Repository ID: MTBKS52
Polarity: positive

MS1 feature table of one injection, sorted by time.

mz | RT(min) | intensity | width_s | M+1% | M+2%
182.972 | 13.94 | 3.4e1 | 7 | - | -
149.026 | 13.94 | 9.6e0 | 7 | - | -
137.965 | 13.94 | 1.1e1 | 5 | - | -
243.887 | 13.95 | 4.1e1 | 4 | - | -
114.013 | 13.95 | 1.2e1 | 6 | - | -
145.955 | 13.97 | 2.4e1 | 9 | - | -
101.507 | 13.97 | 1.4e1 | 24 | - | -
101.072 | 13.98 | 2.3e1 | 21 | - | -
140.964 | 13.98 | 1.6e1 | 5 | - | -
245.885 | 14.00 | 2.0e1 | 6 | - | -
223.991 | 14.00 | 2.6e1 | 21 | - | -
158.965 | 14.00 | 2.6e1 | 3 | - | -
604.572 | 14.00 | 9.1e0 | 3 | - | -
141.984 | 14.01 | 4.8e1 | 9 | - | -
144.985 | 14.01 | 1.6e1 | 14 | - | -
286.914 | 14.01 | 1.1e1 | 10 | - | -
243.885 | 14.05 | 4.4e1 | 3 | - | -
156.991 | 14.05 | 1.2e1 | 3 | - | -
137.968 | 14.05 | 1.5e1 | 8 | - | -
140.958 | 14.05 | 1.3e1 | 7 | - | -
839.561 | 14.06 | 9.6e0 | 3 | - | -
241.886 | 14.07 | 2.6e1 | 14 | - | -
101.069 | 14.07 | 1.5e1 | 4 | - | -
286.903 | 14.07 | 1.3e1 | 4 | - | -
100.960 | 14.07 | 1.0e1 | 11 | - | -
141.961 | 14.08 | 3.3e1 | 9 | - | -
487.122 | 14.08 | 1.4e1 | 6 | - | -
113.965 | 14.09 | 2.3e1 | 9 | - | -
245.887 | 14.09 | 2.2e1 | 7 | - | -
337.274 | 14.09 | 1.1e1 | 4 | - | -
110.019 | 14.10 | 3.1e1 | 44 | - | -
101.010 | 14.10 | 1.4e1 | 8 | - | -
445.116 | 14.10 | 1.2e1 | 5 | - | -
485.111 | 14.10 | 3.0e1 | 5 | - | -
165.989 | 14.11 | 1.8e1 | 8 | - | -
125.971 | 14.11 | 1.1e1 | 5 | - | -
487.354 | 14.12 | 1.5e1 | 5 | - | -
112.517 | 14.14 | 4.3e1 | 45 | - | -
145.956 | 14.14 | 2.3e1 | 13 | - | -
182.971 | 14.15 | 3.9e1 | 4 | - | -
355.280 | 14.15 | 2.1e1 | 4 | - | -
352.325 | 14.15 | 1.5e1 | 5 | - | -
160.983 | 14.15 | 9.1e0 | 4 | - | -
335.158 | 14.17 | 4.3e1 | 6 | - | -
355.285 | 14.18 | 1.6e1 | 6 | - | -
422.375 | 14.18 | 1.4e1 | 5 | - | -
335.151 | 14.19 | 3.6e1 | 4 | - | -
399.318 | 14.19 | 2.2e1 | 5 | - | -
117.961 | 14.19 | 1.3e1 | 10 | - | -
480.449 | 14.20 | 1.1e1 | 6 | - | -
634.640 | 14.20 | 1.0e1 | 6 | - | -
608.594 | 14.21 | 9.1e0 | 3 | - | -
154.998 | 14.21 | 1.1e1 | 9 | - | -
182.972 | 14.23 | 3.9e1 | 5 | - | -
113.965 | 14.24 | 2.8e1 | 7 | - | -
149.028 | 14.24 | 1.2e1 | 5 | - | -
112.966 | 14.24 | 9.6e0 | 4 | - | -
734.459 | 14.25 | 1.1e1 | 3 | - | -
531.404 | 14.27 | 2.8e1 | 3 | - | -
145.961 | 14.27 | 2.4e1 | 5 | - | -
313.912 | 14.28 | 1.1e1 | 2 | - | -
291.888 | 14.28 | 1.0e1 | 5 | - | -
137.966 | 14.28 | 9.1e0 | 7 | - | -
466.283 | 14.29 | 1.6e1 | 3 | - | -
165.987 | 14.29 | 1.6e1 | 5 | - | -
538.544 | 14.29 | 1.1e1 | 2 | - | -
492.454 | 14.29 | 9.1e0 | 4 | - | -
141.960 | 14.30 | 3.0e1 | 15 | - | -
575.420 | 14.30 | 1.3e1 | 6 | - | -
286.910 | 14.31 | 1.4e1 | 6 | - | -
144.982 | 14.31 | 1.3e1 | 4 | - | -
145.956 | 14.32 | 2.2e1 | 5 | - | -
532.392 | 14.32 | 1.3e1 | 4 | - | -
616.405 | 14.32 | 1.2e1 | 4 | - | -
101.509 | 14.32 | 1.1e1 | 8 | - | -
141.986 | 14.33 | 4.5e1 | 16 | - | -
165.990 | 14.33 | 2.2e1 | 10 | - | -
337.274 | 14.33 | 9.1e0 | 6 | - | -
142.991 | 14.34 | 2.5e1 | 8 | - | -
186.983 | 14.35 | 4.2e1 | 11 | - | -
241.884 | 14.35 | 2.4e1 | 4 | - | -
101.072 | 14.36 | 2.2e1 | 16 | - | -
271.091 | 14.37 | 1.4e1 | 5 | - | -
408.362 | 14.37 | 1.1e1 | 5 | - | -
241.888 | 14.38 | 2.9e1 | 15 | - | -
137.970 | 14.38 | 1.5e1 | 5 | - | -
128.957 | 14.38 | 9.1e0 | 9 | - | -
355.283 | 14.38 | 1.8e1 | 7 | - | -
113.967 | 14.39 | 2.2e1 | 7 | - | -
223.992 | 14.40 | 2.2e1 | 4 | - | -
101.074 | 14.41 | 1.9e1 | 3 | - | -
286.910 | 14.41 | 1.4e1 | 4 | - | -
158.958 | 14.41 | 1.2e1 | 5 | - | -
539.189 | 14.42 | 4.5e1 | 6 | - | -
182.966 | 14.42 | 3.9e1 | 12 | - | -
564.544 | 14.42 | 1.2e1 | 6 | - | -
545.382 | 14.42 | 1.0e1 | 3 | - | -
284.913 | 14.43 | 3.4e1 | 43 | - | -
399.305 | 14.43 | 2.6e1 | 7 | - | -
142.993 | 14.43 | 2.2e1 | 6 | - | -
117.960 | 14.43 | 1.2e1 | 12 | - | -
715.197 | 14.44 | 1.1e1 | 10 | - | -
269.099 | 14.44 | 1.0e1 | 4 | - | -
602.580 | 14.44 | 9.1e0 | 3 | - | -
399.314 | 14.45 | 2.6e1 | 13 | - | -
110.020 | 14.45 | 2.4e1 | 5 | - | -
165.994 | 14.45 | 2.2e1 | 5 | - | -
291.886 | 14.45 | 1.4e1 | 4 | - | -
256.923 | 14.45 | 1.3e1 | 7 | - | -
117.965 | 14.45 | 1.2e1 | 9 | - | -
504.462 | 14.46 | 1.4e1 | 4 | - | -
608.627 | 14.46 | 1.0e1 | 3 | - | -
100.960 | 14.47 | 1.1e1 | 5 | - | -
636.651 | 14.47 | 9.1e0 | 3 | - | -
506.253 | 14.48 | 2.4e1 | 3 | - | -
241.884 | 14.48 | 2.4e1 | 4 | - | -
685.113 | 14.48 | 1.1e1 | 4 | - | -
541.194 | 14.49 | 2.6e1 | 7 | 42 | -
512.506 | 14.49 | 9.1e0 | 6 | - | -
138.979 | 14.49 | 1.5e1 | 8 | - | -
494.469 | 14.49 | 1.3e1 | 4 | 62 | -
154.971 | 14.49 | 9.1e0 | 5 | - | -
639.144 | 14.50 | 2.3e1 | 3 | - | -
158.962 | 14.50 | 1.7e1 | 4 | - | -
578.561 | 14.50 | 1.5e1 | 6 | - | -
270.597 | 14.51 | 1.9e1 | 6 | - | -
101.505 | 14.51 | 1.1e1 | 5 | - | -
641.131 | 14.51 | 9.1e0 | 6 | - | -
449.251 | 14.52 | 1.6e1 | 4 | - | -
101.010 | 14.52 | 1.4e1 | 7 | - | -
590.575 | 14.52 | 1.0e1 | 5 | - | -
518.473 | 14.52 | 1.0e1 | 3 | - | -
115.967 | 14.53 | 2.8e1 | 19 | - | -
223.993 | 14.53 | 2.8e1 | 8 | - | -
101.509 | 14.53 | 1.5e1 | 4 | - | -
552.544 | 14.53 | 1.4e1 | 5 | - | -
648.638 | 14.53 | 1.3e1 | 6 | - | -
142.989 | 14.54 | 2.0e1 | 4 | - | -
453.786 | 14.54 | 1.3e1 | 5 | - | -
608.623 | 14.54 | 1.2e1 | 4 | - | -
641.111 | 14.54 | 1.2e1 | 7 | - | -
538.195 | 14.54 | 1.1e1 | 4 | - | -
186.981 | 14.55 | 4.1e1 | 8 | - | -
101.070 | 14.55 | 2.0e1 | 14 | - | -
367.194 | 14.55 | 1.5e1 | 4 | - | -
156.992 | 14.55 | 1.0e1 | 5 | - | -
531.417 | 14.56 | 9.1e0 | 4 | - | -
144.985 | 14.57 | 1.3e1 | 7 | - | -
524.519 | 14.57 | 1.3e1 | 6 | - | -
639.138 | 14.58 | 2.1e1 | 4 | - | -
312.260 | 14.58 | 1.8e1 | 4 | - | -
987.498 | 14.58 | 1.0e1 | 3 | - | -
449.268 | 14.59 | 1.9e1 | 3 | - | -
496.472 | 14.59 | 1.4e1 | 5 | - | -
927.243 | 14.59 | 1.3e1 | 7 | - | -
965.557 | 14.59 | 1.2e1 | 4 | - | -
541.202 | 14.60 | 4.3e1 | 5 | - | -
537.198 | 14.60 | 2.7e1 | 8 | - | -
158.965 | 14.60 | 1.5e1 | 5 | - | -
578.190 | 14.60 | 1.4e1 | 6 | - | -
492.463 | 14.60 | 1.3e1 | 6 | - | -
526.530 | 14.60 | 1.1e1 | 8 | - | -
114.018 | 14.60 | 1.0e1 | 6 | - | -
141.983 | 14.60 | 4.1e1 | 3 | - | -
286.909 | 14.60 | 1.5e1 | 3 | - | -
454.438 | 14.60 | 9.1e0 | 5 | - | -
141.957 | 14.61 | 3.3e1 | 3 | - | -
142.994 | 14.61 | 2.4e1 | 5 | - | -
165.991 | 14.61 | 2.1e1 | 11 | - | -
149.022 | 14.61 | 1.3e1 | 5 | - | -
592.583 | 14.61 | 1.2e1 | 3 | - | -
646.631 | 14.61 | 1.1e1 | 4 | - | -
965.536 | 14.62 | 1.0e1 | 4 | - | -
554.567 | 14.62 | 9.1e0 | 4 | - | -
101.967 | 14.62 | 9.1e0 | 3 | - | -
313.275 | 14.63 | 2.6e1 | 6 | - | -
270.599 | 14.63 | 2.4e1 | 12 | - | -
534.497 | 14.63 | 1.8e1 | 7 | - | -
542.194 | 14.63 | 1.6e1 | 5 | - | -
536.185 | 14.63 | 1.1e1 | 4 | - | -
507.270 | 14.64 | 3.0e1 | 4 | - | -
302.977 | 14.64 | 1.7e1 | 5 | - | -
641.107 | 14.64 | 1.6e1 | 5 | - | -
269.096 | 14.64 | 1.1e1 | 11 | - | -
596.606 | 14.64 | 1.1e1 | 5 | - | -
644.609 | 14.64 | 1.0e1 | 7 | - | -
478.434 | 14.64 | 1.0e1 | 5 | - | -
607.198 | 14.64 | 9.1e0 | 5 | - | -
507.262 | 14.65 | 3.0e1 | 5 | - | -
271.097 | 14.65 | 2.9e1 | 13 | - | -
620.617 | 14.65 | 1.4e1 | 4 | - | -
257.276 | 14.65 | 1.4e1 | 4 | - | -
468.456 | 14.65 | 1.3e1 | 5 | - | -
987.516 | 14.65 | 1.3e1 | 3 | - | -
542.206 | 14.66 | 1.7e1 | 6 | - | -
552.553 | 14.67 | 1.5e1 | 7 | - | -
602.574 | 14.67 | 1.1e1 | 6 | - | -
504.450 | 14.67 | 1.0e1 | 4 | - | -
433.243 | 14.67 | 1.0e1 | 8 | - | -
149.026 | 14.68 | 9.3e0 | 7 | - | -
484.481 | 14.68 | 9.1e0 | 4 | - | -
637.301 | 14.69 | 4.7e1 | 6 | - | -
141.961 | 14.69 | 3.3e1 | 6 | - | -
483.275 | 14.69 | 2.4e1 | 21 | - | -
604.575 | 14.69 | 1.6e1 | 10 | - | -
574.535 | 14.69 | 1.1e1 | 5 | - | -
652.664 | 14.69 | 9.1e0 | 3 | - | -
638.316 | 14.70 | 2.1e1 | 5 | - | -
467.268 | 14.70 | 2.0e1 | 3 | - | -
1021.450 | 14.70 | 1.3e1 | 4 | - | -
661.646 | 14.70 | 1.1e1 | 3 | - | -
578.200 | 14.71 | 2.3e1 | 5 | - | -
482.472 | 14.71 | 1.7e1 | 8 | - | -
566.559 | 14.71 | 1.5e1 | 4 | - | -
241.885 | 14.71 | 3.0e1 | 14 | - | -
507.270 | 14.71 | 3.0e1 | 3 | - | -
290.610 | 14.71 | 2.5e1 | 12 | - | -
524.512 | 14.71 | 1.6e1 | 4 | - | -
687.147 | 14.71 | 1.3e1 | 6 | - | -
609.632 | 14.71 | 1.0e1 | 7 | - | -
182.969 | 14.72 | 4.8e1 | 4 | - | -
538.526 | 14.72 | 1.6e1 | 4 | - | -
536.190 | 14.72 | 1.5e1 | 14 | - | -
620.623 | 14.72 | 1.4e1 | 4 | - | -
304.976 | 14.72 | 1.1e1 | 3 | - | -
628.586 | 14.72 | 9.4e0 | 4 | - | -
543.189 | 14.73 | 1.9e1 | 6 | - | -
592.589 | 14.73 | 1.8e1 | 6 | - | -
562.530 | 14.73 | 1.7e1 | 6 | - | -
490.433 | 14.73 | 9.1e0 | 5 | - | -
145.957 | 14.74 | 3.2e1 | 11 | - | -
271.094 | 14.74 | 3.1e1 | 9 | - | -
113.966 | 14.74 | 1.9e1 | 10 | - | -
532.496 | 14.74 | 1.7e1 | 4 | - | -
618.606 | 14.74 | 1.5e1 | 8 | - | -
547.519 | 14.74 | 1.0e1 | 7 | - | -
578.560 | 14.75 | 1.7e1 | 4 | - | -
527.245 | 14.75 | 1.7e1 | 4 | - | -
468.445 | 14.75 | 1.6e1 | 5 | - | -
685.126 | 14.75 | 1.6e1 | 3 | - | -
564.558 | 14.75 | 1.5e1 | 3 | - | -
433.242 | 14.75 | 1.4e1 | 5 | - | -
291.608 | 14.75 | 1.3e1 | 6 | - | -
467.270 | 14.76 | 2.6e1 | 6 | - | -
641.124 | 14.76 | 1.6e1 | 4 | - | -
596.614 | 14.76 | 1.5e1 | 4 | - | -
480.455 | 14.76 | 1.3e1 | 4 | - | -
548.509 | 14.76 | 1.3e1 | 6 | - | -
588.541 | 14.76 | 1.1e1 | 3 | - | -
537.190 | 14.76 | 3.6e1 | 4 | - | -
550.527 | 14.76 | 1.6e1 | 5 | - | -
114.014 | 14.76 | 1.5e1 | 7 | - | -
158.965 | 14.76 | 1.4e1 | 7 | - | -
602.570 | 14.76 | 1.4e1 | 4 | - | -
546.501 | 14.76 | 1.3e1 | 6 | - | -
312.265 | 14.77 | 2.1e1 | 15 | - | -
314.283 | 14.77 | 1.3e1 | 6 | - | -
454.433 | 14.77 | 1.0e1 | 5 | - | -
639.135 | 14.78 | 2.5e1 | 7 | - | -
604.571 | 14.78 | 1.5e1 | 4 | - | -
291.608 | 14.78 | 1.3e1 | 6 | - | -
547.502 | 14.78 | 9.1e0 | 7 | - | -
620.604 | 14.79 | 2.2e1 | 5 | - | -
550.537 | 14.79 | 2.1e1 | 6 | - | -
634.633 | 14.79 | 1.6e1 | 4 | - | -
965.544 | 14.79 | 1.5e1 | 5 | - | -
648.643 | 14.79 | 1.1e1 | 5 | - | -
506.474 | 14.80 | 1.9e1 | 4 | - | -
273.165 | 14.80 | 1.6e1 | 5 | - | -
510.509 | 14.81 | 1.7e1 | 4 | - | -
480.449 | 14.81 | 1.6e1 | 4 | - | -
291.608 | 14.81 | 1.3e1 | 6 | - | -
271.598 | 14.81 | 1.2e1 | 5 | - | -
662.662 | 14.81 | 1.2e1 | 3 | - | -
652.700 | 14.81 | 9.1e0 | 3 | - | -
456.454 | 14.81 | 9.1e0 | 3 | - | -
186.985 | 14.82 | 4.7e1 | 9 | - | -
290.610 | 14.82 | 2.5e1 | 4 | - | -
496.495 | 14.82 | 2.1e1 | 9 | - | -
634.620 | 14.82 | 1.5e1 | 2 | - | -
538.205 | 14.82 | 1.4e1 | 12 | - | -
512.509 | 14.82 | 1.2e1 | 3 | - | -
117.958 | 14.82 | 1.0e1 | 3 | - | -
494.469 | 14.82 | 2.3e1 | 6 | - | -
158.970 | 14.82 | 1.8e1 | 3 | - | -
468.464 | 14.82 | 1.5e1 | 4 | - | -
526.537 | 14.82 | 1.4e1 | 5 | - | -
616.579 | 14.82 | 1.2e1 | 5 | - | -
256.918 | 14.82 | 1.1e1 | 5 | - | -
269.093 | 14.82 | 1.1e1 | 17 | - | -
136.023 | 14.82 | 9.1e0 | 4 | - | -
302.976 | 14.83 | 2.4e1 | 8 | - | -
649.635 | 14.83 | 1.2e1 | 3 | - | -
927.240 | 14.83 | 1.0e1 | 5 | - | -
554.567 | 14.84 | 2.1e1 | 10 | - | -
467.280 | 14.84 | 1.9e1 | 6 | - | -
313.912 | 14.84 | 1.9e1 | 5 | - | -
510.500 | 14.84 | 1.9e1 | 7 | - | -
578.192 | 14.84 | 1.8e1 | 3 | - | -
530.487 | 14.84 | 1.4e1 | 5 | - | -
574.549 | 14.84 | 1.4e1 | 6 | - | -
648.660 | 14.84 | 1.4e1 | 4 | - | -
223.988 | 14.85 | 3.0e1 | 3 | - | -
552.557 | 14.85 | 2.4e1 | 8 | - | -
506.464 | 14.85 | 2.1e1 | 8 | - | -
535.499 | 14.85 | 1.2e1 | 3 | - | -
156.990 | 14.85 | 1.0e1 | 3 | - | -
456.462 | 14.85 | 9.1e0 | 3 | - | -
483.281 | 14.86 | 1.6e1 | 6 | - | -
507.480 | 14.86 | 1.5e1 | 5 | - | -
636.636 | 14.86 | 1.5e1 | 5 | - | -
546.496 | 14.86 | 1.4e1 | 4 | - | -
241.889 | 14.87 | 3.3e1 | 11 | - | -
527.225 | 14.87 | 1.9e1 | 8 | - | -
518.476 | 14.87 | 1.6e1 | 13 | - | -
542.575 | 14.87 | 1.6e1 | 5 | - | -
578.202 | 14.87 | 1.2e1 | 6 | - | -
506.249 | 14.87 | 4.1e1 | 3 | - | -
182.197 | 14.87 | 1.3e1 | 4 | - | -
290.606 | 14.87 | 1.3e1 | 7 | - | -
580.220 | 14.87 | 1.0e1 | 5 | - | -
508.483 | 14.88 | 2.8e1 | 4 | - | -
482.469 | 14.88 | 2.7e1 | 7 | - | -
492.459 | 14.88 | 1.9e1 | 4 | - | -
125.971 | 14.88 | 1.3e1 | 7 | - | -
716.205 | 14.88 | 9.1e0 | 5 | - | -
245.883 | 14.89 | 3.1e1 | 11 | - | -
485.280 | 14.89 | 1.3e1 | 10 | - | -
138.978 | 14.90 | 2.4e1 | 3 | - | -
648.641 | 14.90 | 1.9e1 | 6 | - | -
562.540 | 14.90 | 1.9e1 | 6 | - | -
484.496 | 14.90 | 1.3e1 | 5 | - | -
528.542 | 14.90 | 1.3e1 | 5 | - | -
241.885 | 14.91 | 3.3e1 | 4 | - | -
537.189 | 14.91 | 3.2e1 | 7 | - | -
668.622 | 14.91 | 9.1e0 | 4 | - | -
453.786 | 14.92 | 1.9e1 | 4 | - | -
480.461 | 14.92 | 1.9e1 | 10 | - | -
283.285 | 14.92 | 1.2e1 | 4 | - | -
223.991 | 14.93 | 3.9e1 | 3 | - | -
546.505 | 14.93 | 2.0e1 | 4 | - | -
498.503 | 14.93 | 1.8e1 | 4 | - | -
560.524 | 14.93 | 2.0e1 | 6 | - | -
574.536 | 14.93 | 2.0e1 | 4 | - | -
117.962 | 14.93 | 1.8e1 | 7 | - | -
102.129 | 14.93 | 1.0e1 | 7 | - | -
494.464 | 14.94 | 2.2e1 | 10 | - | -
553.553 | 14.94 | 1.4e1 | 6 | - | -
563.531 | 14.94 | 1.4e1 | 8 | - | -
508.275 | 14.95 | 2.1e1 | 7 | - | -
548.511 | 14.95 | 1.9e1 | 4 | - | -
576.562 | 14.95 | 1.7e1 | 5 | - | -
112.964 | 14.95 | 1.3e1 | 4 | - | -
245.881 | 14.96 | 4.4e1 | 12 | - | -
313.902 | 14.96 | 1.5e1 | 6 | - | -
640.143 | 14.96 | 9.1e0 | 3 | - | -
506.262 | 14.97 | 3.4e1 | 5 | - | -
552.545 | 14.97 | 3.1e1 | 11 | - | -
124.968 | 14.97 | 1.8e1 | 2 | - | -
767.475 | 14.97 | 1.7e1 | 3 | - | -
301.145 | 14.97 | 1.0e1 | 10 | - | -
508.490 | 14.98 | 2.8e1 | 4 | - | -
624.668 | 14.98 | 1.9e1 | 3 | - | -
158.963 | 14.98 | 1.9e1 | 4 | - | -
449.256 | 14.98 | 1.5e1 | 10 | - | -
504.455 | 14.98 | 1.5e1 | 4 | - | -
593.582 | 14.98 | 1.3e1 | 5 | - | -
521.483 | 14.98 | 1.3e1 | 5 | - | -
566.562 | 14.98 | 3.3e1 | 13 | - | -
548.520 | 14.98 | 2.4e1 | 10 | - | -
596.617 | 14.98 | 1.9e1 | 4 | - | -
578.191 | 14.98 | 1.4e1 | 6 | - | -
536.510 | 14.99 | 2.5e1 | 7 | - | -
618.610 | 14.99 | 1.6e1 | 4 | - | -
111.906 | 14.99 | 1.1e1 | 4 | - | -
608.622 | 15.00 | 3.6e1 | 4 | - | -
270.095 | 15.00 | 2.6e1 | 7 | - | -
622.626 | 15.00 | 2.2e1 | 5 | - | -
286.907 | 15.00 | 2.1e1 | 15 | - | -
103.956 | 15.00 | 1.9e1 | 4 | - | -
102.126 | 15.00 | 1.4e1 | 4 | - | -
539.551 | 15.00 | 1.3e1 | 6 | - | -
630.611 | 15.01 | 1.8e1 | 5 | - | -
535.511 | 15.01 | 1.2e1 | 8 | - | -
525.512 | 15.01 | 1.2e1 | 8 | - | -
583.598 | 15.01 | 1.0e1 | 6 | - | -
663.649 | 15.01 | 1.0e1 | 6 | - | -
539.195 | 15.02 | 5.0e1 | 6 | 33 | -
540.539 | 15.02 | 2.1e1 | 4 | - | -
652.666 | 15.02 | 1.1e1 | 2 | - | -
224.988 | 15.02 | 1.0e1 | 3 | - | -
144.985 | 15.03 | 5.0e1 | 7 | - | -
496.490 | 15.03 | 1.9e1 | 4 | - | -
484.479 | 15.03 | 1.9e1 | 4 | - | -
504.448 | 15.03 | 1.4e1 | 3 | - | -
648.429 | 15.03 | 1.4e1 | 7 | - | -
568.574 | 15.04 | 2.3e1 | 3 | - | -
156.994 | 15.04 | 2.3e1 | 11 | - | -
532.488 | 15.04 | 2.1e1 | 10 | - | -
546.500 | 15.04 | 1.8e1 | 4 | - | -
